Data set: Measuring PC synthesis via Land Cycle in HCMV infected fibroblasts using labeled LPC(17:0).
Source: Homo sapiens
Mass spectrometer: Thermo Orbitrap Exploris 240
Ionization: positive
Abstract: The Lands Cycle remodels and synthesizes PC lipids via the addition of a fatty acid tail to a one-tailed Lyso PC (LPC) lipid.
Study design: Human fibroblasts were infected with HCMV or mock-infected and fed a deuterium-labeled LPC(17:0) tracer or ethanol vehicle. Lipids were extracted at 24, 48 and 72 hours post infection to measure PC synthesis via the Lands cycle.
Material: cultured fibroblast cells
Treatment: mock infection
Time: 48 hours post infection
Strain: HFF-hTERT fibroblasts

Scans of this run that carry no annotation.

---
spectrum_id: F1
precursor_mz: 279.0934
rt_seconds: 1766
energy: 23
masses: [279.0930, 80.9478, 195.8227, 251.8633, 64.0491, 216.9723]
heights: [999, 367, 279, 270, 261, 248]

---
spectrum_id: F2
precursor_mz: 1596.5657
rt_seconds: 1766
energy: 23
masses: [1476.9047, 637.5099, 152.3724, 206.2449, 439.4021, 313.0478, 309.0639, 285.9105]
heights: [999, 966, 922, 910, 846, 828, 812, 795]

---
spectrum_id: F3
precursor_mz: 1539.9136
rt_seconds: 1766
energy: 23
masses: [933.9426, 1359.3337, 530.1727, 739.3228, 305.8014]
heights: [999, 869, 832, 820, 721]

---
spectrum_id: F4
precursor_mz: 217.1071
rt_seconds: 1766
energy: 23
masses: [217.1070, 155.0703, 68.9356]
heights: [999, 179, 122]

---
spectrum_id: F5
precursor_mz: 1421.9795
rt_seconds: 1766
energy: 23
masses: [1421.9781, 148.8662, 842.1204, 863.2999, 632.3470, 909.2340]
heights: [999, 268, 263, 256, 253, 238]

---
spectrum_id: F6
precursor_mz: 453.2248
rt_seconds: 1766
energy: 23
masses: [453.2238, 62.8842, 196.2211, 143.0418]
heights: [999, 234, 227, 206]

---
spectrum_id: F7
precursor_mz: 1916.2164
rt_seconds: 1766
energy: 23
masses: [202.0888, 244.1248, 1662.8534, 323.7766, 1639.4813, 1524.1085, 1276.0652, 854.7727, 279.9769, 279.6197, 252.2260, 177.5404]
heights: [999, 756, 749, 698, 683, 667, 657, 613, 608, 585, 580, 551]

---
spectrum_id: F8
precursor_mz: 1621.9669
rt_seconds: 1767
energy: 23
masses: [1621.9751, 343.2575, 350.9456, 1542.7489, 152.8910, 213.3362, 768.3194, 734.8926]
heights: [999, 338, 330, 330, 328, 327, 284, 276]

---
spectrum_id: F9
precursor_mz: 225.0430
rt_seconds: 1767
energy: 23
masses: [225.0426, 170.8664]
heights: [999, 247]

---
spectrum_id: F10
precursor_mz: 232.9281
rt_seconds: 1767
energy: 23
masses: [202.0887, 213.0449]
heights: [999, 680]

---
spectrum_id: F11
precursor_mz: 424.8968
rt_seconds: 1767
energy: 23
masses: [356.8488, 136.0859, 241.1699, 60.9995, 157.8594, 222.0876, 53.0244, 51.0648]
heights: [999, 943, 909, 902, 834, 829, 781, 769]

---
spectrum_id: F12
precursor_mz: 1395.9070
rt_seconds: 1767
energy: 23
masses: [551.9503, 472.8961, 161.1894, 513.4538, 337.0314, 342.1446, 532.4020, 387.3366]
heights: [999, 978, 917, 911, 856, 855, 848, 825]
